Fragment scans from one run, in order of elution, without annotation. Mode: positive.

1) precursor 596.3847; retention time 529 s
mz_values = [596.387, 594.391, 593.685, 563.355, 554.621, 505.322, 465.259, 447.270, 389.244, 349.177, 331.201, 255.152, 133.087, 89.061]
intensity_values = [999, 84, 91, 68, 64, 129, 74, 66, 65, 66, 102, 62, 74, 90]

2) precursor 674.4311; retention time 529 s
mz_values = [674.432, 672.458, 671.950, 671.449, 670.947, 657.747, 615.398, 615.069, 614.735, 611.359, 345.200, 133.082, 117.088, 115.074]
intensity_values = [999, 57, 55, 206, 126, 46, 55, 96, 55, 47, 42, 52, 70, 46]

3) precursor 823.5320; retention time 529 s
mz_values = [823.532, 821.545, 794.526, 781.840, 767.168, 637.359, 521.276, 447.288, 405.209, 233.170, 157.120, 133.085, 117.089, 115.076]
intensity_values = [999, 14, 14, 15, 17, 14, 15, 28, 18, 30, 23, 14, 29, 15]

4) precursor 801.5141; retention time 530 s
mz_values = [801.513, 799.468, 773.516, 773.011, 772.511, 767.461, 505.331, 447.285, 389.242, 175.131, 117.088, 115.074, 108.084, 99.076]
intensity_values = [999, 17, 27, 24, 41, 22, 17, 28, 21, 20, 45, 25, 36, 17]

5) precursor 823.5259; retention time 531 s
mz_values = [823.525, 766.503, 766.154, 580.330, 505.330, 463.249, 447.284, 389.248, 313.188, 255.150, 215.164, 186.118, 175.129, 117.090]
intensity_values = [999, 23, 25, 19, 25, 30, 48, 31, 26, 22, 19, 22, 30, 24]

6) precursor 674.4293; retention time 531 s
mz_values = [674.427, 672.078, 671.944, 671.737, 671.443, 670.942, 670.440, 615.405, 615.075, 614.734, 389.244, 313.191, 133.085, 117.090]
intensity_values = [999, 90, 88, 67, 173, 180, 60, 71, 80, 77, 58, 59, 57, 66]

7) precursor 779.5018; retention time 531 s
mz_values = [779.501, 750.992, 750.489, 724.432, 717.464, 607.361, 512.396, 389.243, 317.156, 233.174, 186.123, 175.132, 137.103, 118.093]
intensity_values = [999, 21, 22, 18, 16, 19, 16, 22, 19, 29, 23, 29, 21, 19]

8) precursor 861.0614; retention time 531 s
mz_values = [861.065, 859.531, 859.120, 858.038, 857.540, 809.056, 769.491, 563.372, 537.317, 447.291, 233.171, 175.129, 117.088, 99.080]
intensity_values = [999, 114, 26, 37, 29, 37, 27, 28, 27, 33, 35, 56, 46, 39]

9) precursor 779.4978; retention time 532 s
mz_values = [779.498, 750.996, 750.492, 743.497, 737.462, 723.441, 722.799, 491.274, 433.260, 375.192, 233.167, 117.090, 115.073, 108.082]
intensity_values = [999, 20, 26, 17, 17, 25, 21, 17, 17, 22, 17, 29, 20, 29]

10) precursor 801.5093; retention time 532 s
mz_values = [801.508, 798.466, 797.969, 782.494, 776.482, 772.506, 651.378, 478.253, 361.173, 175.129, 117.088, 115.071, 99.078, 87.054]
intensity_values = [999, 17, 16, 16, 16, 28, 20, 21, 39, 18, 30, 21, 23, 17]

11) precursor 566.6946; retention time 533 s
mz_values = [566.693, 564.330, 563.366, 546.513, 479.270, 447.286, 432.763, 432.263, 403.228, 389.240, 363.193, 226.945, 158.960, 117.090]
intensity_values = [999, 74, 88, 72, 140, 89, 76, 73, 77, 130, 70, 80, 177, 85]

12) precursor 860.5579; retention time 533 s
mz_values = [860.556, 858.535, 857.544, 791.494, 790.492, 711.436, 595.356, 479.287, 447.279, 320.022, 292.704, 234.175, 215.143, 108.084]
intensity_values = [999, 45, 56, 50, 69, 52, 41, 44, 46, 41, 44, 45, 44, 43]

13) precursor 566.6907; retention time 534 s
mz_values = [566.690, 523.290, 505.327, 447.286, 433.260, 389.244, 374.227, 294.935, 226.946, 184.884, 177.106, 158.960, 99.075, 87.043]
intensity_values = [999, 72, 64, 59, 68, 63, 66, 64, 81, 77, 61, 83, 76, 66]

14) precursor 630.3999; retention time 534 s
mz_values = [630.397, 628.894, 628.630, 628.372, 627.703, 621.395, 593.370, 534.308, 503.304, 447.283, 410.247, 377.215, 133.083, 117.088]
intensity_values = [999, 51, 45, 71, 82, 51, 52, 48, 51, 55, 57, 53, 66, 60]

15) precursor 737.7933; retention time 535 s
mz_values = [737.797, 736.095, 735.972, 735.468, 735.144, 734.776, 699.953, 699.459, 678.778, 678.432, 678.097, 448.262, 144.075, 133.081]
intensity_values = [999, 81, 128, 235, 92, 57, 73, 86, 52, 55, 59, 74, 54, 97]

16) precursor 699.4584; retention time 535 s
mz_values = [699.459, 697.738, 697.456, 674.086, 621.403, 564.367, 505.319, 447.279, 445.265, 389.242, 186.117, 157.116, 117.089, 115.075]
intensity_values = [999, 8, 10, 12, 12, 8, 13, 12, 8, 8, 8, 8, 8, 12]

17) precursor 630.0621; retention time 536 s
mz_values = [630.061, 628.389, 628.046, 627.709, 610.705, 509.284, 505.325, 505.287, 493.278, 447.280, 410.257, 233.174, 117.089, 108.084]
intensity_values = [999, 65, 62, 68, 54, 48, 54, 58, 51, 73, 50, 52, 50, 90]

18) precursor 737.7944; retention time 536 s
mz_values = [737.795, 735.972, 735.466, 734.802, 699.956, 699.449, 691.082, 683.104, 682.774, 678.430, 678.103, 363.196, 133.082, 115.072]
intensity_values = [999, 234, 236, 51, 100, 74, 64, 74, 89, 54, 103, 52, 77, 62]

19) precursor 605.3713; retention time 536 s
mz_values = [605.369, 603.433, 586.372, 586.025, 581.671, 505.315, 461.267, 449.262, 448.291, 417.246, 405.243, 173.114, 147.067, 89.058]
intensity_values = [999, 64, 86, 83, 64, 62, 107, 67, 64, 72, 62, 79, 67, 100]

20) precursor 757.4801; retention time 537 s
mz_values = [757.481, 728.982, 728.470, 708.781, 708.436, 697.769, 697.450, 563.316, 447.278, 419.247, 389.244, 233.167, 157.117, 133.082]
intensity_values = [999, 35, 51, 21, 18, 19, 19, 19, 31, 22, 18, 18, 19, 17]

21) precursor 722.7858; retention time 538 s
mz_values = [722.783, 720.973, 720.458, 664.088, 663.751, 663.429, 637.411, 433.255, 389.244, 177.111, 166.094, 133.082, 117.086, 89.060]
intensity_values = [999, 157, 167, 94, 91, 73, 78, 74, 100, 71, 83, 108, 99, 85]

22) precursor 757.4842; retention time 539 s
mz_values = [757.485, 755.436, 729.482, 728.980, 728.482, 697.776, 593.377, 563.370, 505.315, 505.280, 447.285, 389.244, 186.117, 117.053]
intensity_values = [999, 50, 37, 58, 62, 34, 45, 34, 37, 32, 36, 32, 33, 33]

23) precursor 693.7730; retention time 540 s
mz_values = [693.771, 692.072, 691.435, 635.089, 623.385, 424.264, 382.718, 360.201, 345.195, 269.926, 177.109, 166.085, 137.105, 133.085]
intensity_values = [999, 41, 50, 43, 31, 31, 33, 32, 47, 43, 45, 32, 35, 52]

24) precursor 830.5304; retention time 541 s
mz_values = [830.530, 827.497, 804.535, 802.034, 787.155, 770.820, 621.404, 505.326, 419.215, 157.118, 117.089, 115.074, 103.036, 99.078]
intensity_values = [999, 23, 16, 21, 18, 17, 22, 23, 18, 36, 24, 17, 27, 16]

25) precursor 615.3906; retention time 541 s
mz_values = [615.388, 613.436, 613.354, 581.346, 563.369, 563.341, 533.322, 487.307, 447.766, 447.273, 389.238, 329.236, 133.081, 103.034]
intensity_values = [999, 107, 81, 44, 74, 57, 45, 42, 46, 49, 55, 119, 76, 71]

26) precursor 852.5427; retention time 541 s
mz_values = [852.542, 824.039, 719.483, 579.370, 579.321, 563.366, 447.276, 389.235, 177.113, 175.128, 151.083, 117.090, 103.035, 99.079]
intensity_values = [999, 45, 25, 26, 29, 27, 34, 29, 35, 51, 26, 36, 28, 26]

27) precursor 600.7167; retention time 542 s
mz_values = [600.715, 595.355, 541.844, 537.316, 505.327, 481.282, 425.259, 363.186, 351.211, 329.243, 173.099, 133.084, 117.091, 108.087]
intensity_values = [999, 44, 47, 42, 50, 52, 40, 52, 43, 47, 43, 51, 51, 39]

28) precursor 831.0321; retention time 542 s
mz_values = [831.033, 786.824, 786.175, 771.160, 748.498, 563.366, 496.824, 491.319, 389.248, 175.128, 133.083, 117.092, 115.073, 103.036]
intensity_values = [999, 38, 30, 46, 27, 32, 30, 28, 28, 29, 32, 32, 32, 27]

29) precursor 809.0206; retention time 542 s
mz_values = [809.020, 786.820, 786.496, 779.513, 608.352, 505.324, 491.273, 447.283, 433.241, 317.148, 175.131, 136.060, 117.089, 108.083]
intensity_values = [999, 16, 16, 16, 16, 22, 18, 17, 19, 19, 25, 15, 32, 16]

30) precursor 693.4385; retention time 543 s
mz_values = [693.439, 691.727, 649.762, 646.738, 634.741, 634.406, 634.080, 521.311, 505.322, 447.279, 424.264, 205.132, 133.081, 103.037]
intensity_values = [999, 42, 33, 34, 55, 46, 51, 38, 63, 45, 32, 32, 35, 74]

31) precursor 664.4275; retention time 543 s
mz_values = [664.427, 662.733, 661.409, 653.400, 638.414, 537.320, 521.317, 505.320, 437.228, 391.224, 315.164, 175.130, 117.088, 87.044]
intensity_values = [999, 42, 48, 45, 41, 42, 40, 70, 44, 51, 45, 64, 46, 40]

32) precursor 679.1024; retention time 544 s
mz_values = [679.102, 677.413, 676.420, 624.410, 624.076, 597.331, 505.319, 447.287, 389.247, 319.162, 177.112, 175.131, 117.090, 99.079]
intensity_values = [999, 39, 80, 31, 40, 38, 34, 32, 32, 31, 35, 39, 32, 33]

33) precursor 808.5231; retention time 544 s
mz_values = [808.524, 805.882, 779.525, 723.437, 667.426, 563.370, 447.289, 447.249, 389.244, 375.195, 219.124, 175.133, 144.075, 117.091]
intensity_values = [999, 17, 31, 23, 16, 16, 18, 20, 20, 22, 17, 27, 20, 27]

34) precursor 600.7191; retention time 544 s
mz_values = [600.721, 537.319, 505.328, 439.246, 389.249, 338.192, 331.203, 329.242, 161.078, 157.124, 133.083, 117.088, 108.083, 103.037]
intensity_values = [999, 92, 127, 81, 77, 76, 75, 95, 87, 90, 131, 94, 107, 95]

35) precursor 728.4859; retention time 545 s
mz_values = [728.487, 726.443, 725.450, 679.451, 622.410, 621.405, 564.370, 563.367, 505.327, 447.282, 389.243, 175.130, 133.082, 115.074]
intensity_values = [999, 10, 16, 12, 12, 10, 9, 13, 16, 17, 12, 13, 9, 9]

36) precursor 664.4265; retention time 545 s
mz_values = [664.426, 661.423, 656.393, 644.058, 610.084, 609.400, 462.276, 447.287, 411.234, 404.233, 253.148, 166.088, 144.079, 117.090]
intensity_values = [999, 30, 27, 39, 41, 27, 36, 48, 29, 29, 29, 43, 30, 39]

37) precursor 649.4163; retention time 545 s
mz_values = [649.414, 647.446, 647.395, 647.058, 646.725, 506.328, 447.278, 417.261, 395.238, 389.242, 389.200, 151.082, 117.089, 89.056]
intensity_values = [999, 35, 40, 28, 30, 30, 34, 33, 27, 32, 34, 30, 48, 28]

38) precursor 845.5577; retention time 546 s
mz_values = [845.558, 842.228, 842.038, 841.899, 621.408, 447.283, 389.245, 373.221, 233.169, 186.120, 175.133, 117.089, 115.075, 101.094]
intensity_values = [999, 16, 18, 23, 15, 17, 15, 16, 35, 23, 19, 18, 18, 25]

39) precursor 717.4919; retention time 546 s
mz_values = [621.410, 564.369, 563.366, 506.331, 505.326, 447.286, 389.244, 331.204, 313.191, 255.153, 233.170, 175.131, 157.119, 117.089]
intensity_values = [454, 263, 346, 288, 545, 999, 516, 268, 427, 253, 340, 419, 283, 697]

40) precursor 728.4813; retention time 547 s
mz_values = [728.480, 725.433, 679.442, 621.398, 563.360, 505.322, 447.278, 389.240, 371.231, 273.182, 233.171, 175.128, 117.088, 115.072]
intensity_values = [999, 8, 12, 8, 17, 14, 14, 16, 8, 9, 8, 8, 9, 9]

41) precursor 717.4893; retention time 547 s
mz_values = [679.447, 677.433, 621.408, 563.367, 505.321, 447.284, 390.244, 389.242, 371.233, 331.202, 233.168, 186.120, 175.130, 117.088]
intensity_values = [414, 222, 694, 589, 826, 999, 227, 838, 509, 372, 325, 241, 512, 921]

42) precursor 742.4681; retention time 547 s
mz_values = [742.468, 740.112, 739.471, 725.443, 687.445, 683.429, 683.105, 682.771, 395.237, 389.229, 295.153, 210.109, 144.075, 117.087]
intensity_values = [999, 28, 26, 32, 41, 35, 33, 27, 32, 32, 31, 27, 30, 35]

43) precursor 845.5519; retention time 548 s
mz_values = [845.551, 842.903, 842.567, 842.228, 820.836, 797.501, 739.469, 623.382, 447.279, 391.228, 389.246, 157.101, 117.089, 99.080]
intensity_values = [999, 24, 25, 51, 24, 30, 31, 31, 32, 28, 27, 27, 25, 29]

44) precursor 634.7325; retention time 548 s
mz_values = [634.730, 632.705, 632.640, 632.380, 632.131, 632.036, 447.263, 389.239, 329.229, 133.083, 117.086, 115.071, 108.081, 87.041]
intensity_values = [999, 34, 36, 49, 70, 42, 39, 39, 36, 77, 48, 41, 43, 32]

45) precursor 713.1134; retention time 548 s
mz_values = [713.113, 710.764, 710.418, 679.439, 653.751, 527.310, 505.313, 447.283, 440.251, 389.241, 177.110, 133.082, 117.087, 115.072]
intensity_values = [999, 45, 42, 39, 40, 33, 29, 44, 32, 42, 28, 54, 66, 29]

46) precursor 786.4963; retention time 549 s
mz_values = [786.496, 758.489, 757.502, 742.806, 742.461, 742.121, 731.802, 727.450, 726.791, 679.410, 447.279, 331.198, 175.126, 117.087]
intensity_values = [999, 26, 42, 29, 30, 27, 27, 24, 26, 27, 27, 32, 32, 25]

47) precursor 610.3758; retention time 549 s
mz_values = [610.375, 590.698, 551.315, 449.226, 447.283, 402.753, 389.242, 381.221, 371.222, 366.221, 255.143, 177.107, 118.095, 117.087]
intensity_values = [999, 77, 81, 108, 68, 92, 69, 75, 111, 146, 69, 76, 73, 100]

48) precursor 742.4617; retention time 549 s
mz_values = [742.458, 740.768, 698.770, 698.097, 687.434, 684.103, 683.769, 683.098, 682.773, 551.319, 447.270, 175.124, 166.082, 117.088]
intensity_values = [999, 46, 93, 42, 68, 42, 47, 73, 57, 43, 49, 45, 52, 48]

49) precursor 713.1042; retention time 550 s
mz_values = [713.106, 711.401, 710.747, 710.422, 658.079, 653.750, 653.408, 447.265, 393.205, 389.233, 377.199, 239.128, 133.081, 108.081]
intensity_values = [999, 52, 27, 28, 20, 24, 34, 34, 21, 29, 32, 19, 43, 20]

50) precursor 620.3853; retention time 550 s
mz_values = [620.383, 617.364, 600.364, 563.354, 539.984, 525.814, 505.313, 462.256, 447.272, 393.958, 233.163, 186.128, 133.079, 117.087]
intensity_values = [999, 36, 29, 41, 43, 24, 22, 23, 30, 27, 26, 24, 36, 33]

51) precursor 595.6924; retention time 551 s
mz_values = [595.693, 579.346, 576.695, 504.310, 463.234, 453.273, 447.269, 419.244, 389.232, 381.223, 360.203, 233.164, 175.126, 157.111]
intensity_values = [999, 118, 125, 106, 128, 106, 167, 104, 216, 116, 102, 135, 114, 111]

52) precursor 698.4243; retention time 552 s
mz_values = [698.424, 696.417, 695.738, 695.406, 536.326, 505.306, 389.226, 388.221, 347.190, 188.094, 133.078, 117.085, 115.070, 89.054]
intensity_values = [999, 23, 26, 22, 18, 18, 19, 19, 20, 19, 44, 26, 17, 18]

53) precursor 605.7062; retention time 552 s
mz_values = [605.703, 603.380, 603.020, 537.308, 462.264, 447.267, 389.230, 377.200, 374.215, 363.180, 255.140, 177.104, 175.128, 117.086]
intensity_values = [999, 38, 37, 35, 40, 41, 41, 35, 50, 44, 36, 35, 81, 42]

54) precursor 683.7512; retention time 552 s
mz_values = [683.749, 681.399, 681.058, 680.734, 652.398, 454.262, 419.231, 405.223, 364.181, 349.170, 305.138, 175.124, 133.082, 117.086]
intensity_values = [999, 31, 54, 29, 24, 23, 25, 20, 22, 20, 31, 22, 28, 38]

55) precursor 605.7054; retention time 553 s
mz_values = [605.703, 603.368, 602.683, 505.305, 479.254, 447.269, 435.231, 403.726, 389.231, 363.181, 117.087, 108.083, 89.054, 87.040]
intensity_values = [999, 29, 26, 62, 30, 53, 31, 26, 44, 40, 35, 26, 29, 29]

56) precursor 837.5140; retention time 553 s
mz_values = [837.513, 835.487, 834.819, 809.033, 808.520, 801.491, 791.807, 791.480, 791.140, 790.805, 612.373, 389.236, 157.115, 117.088]
intensity_values = [999, 24, 20, 24, 24, 29, 30, 38, 42, 37, 22, 22, 20, 36]

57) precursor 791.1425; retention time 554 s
mz_values = [791.142, 788.469, 787.984, 770.805, 757.981, 757.486, 736.764, 491.291, 477.278, 361.209, 166.075, 133.079, 117.085, 87.035]
intensity_values = [999, 102, 104, 61, 87, 52, 52, 51, 73, 51, 56, 57, 106, 51]

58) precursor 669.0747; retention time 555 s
mz_values = [669.073, 667.374, 666.713, 666.388, 650.372, 505.273, 429.256, 425.246, 381.211, 363.182, 359.204, 133.078, 117.085, 89.055]
intensity_values = [999, 26, 20, 51, 18, 17, 20, 19, 17, 21, 18, 17, 17, 23]

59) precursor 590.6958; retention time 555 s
mz_values = [590.694, 588.613, 588.352, 588.094, 563.346, 507.293, 493.277, 468.276, 391.207, 389.229, 255.143, 177.103, 117.085, 87.040]
intensity_values = [999, 40, 35, 107, 63, 39, 37, 35, 39, 38, 37, 34, 44, 53]

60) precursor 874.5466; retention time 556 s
mz_values = [874.548, 797.483, 623.358, 621.382, 563.346, 405.223, 391.204, 389.234, 375.212, 331.190, 157.095, 137.101, 133.077, 117.085]
intensity_values = [999, 15, 16, 16, 17, 22, 18, 19, 19, 19, 17, 23, 18, 19]

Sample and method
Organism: Mus musculus
MS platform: maXis
Study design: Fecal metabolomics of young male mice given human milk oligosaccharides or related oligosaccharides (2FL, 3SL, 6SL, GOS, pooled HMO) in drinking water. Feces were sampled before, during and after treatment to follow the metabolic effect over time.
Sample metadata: material: feces; method: C18 reverse phase, positive ESI LC-MS/MS; treatment stage: Post-treatment; time: day after treatment: d13; treatment: pHMO in drinking water
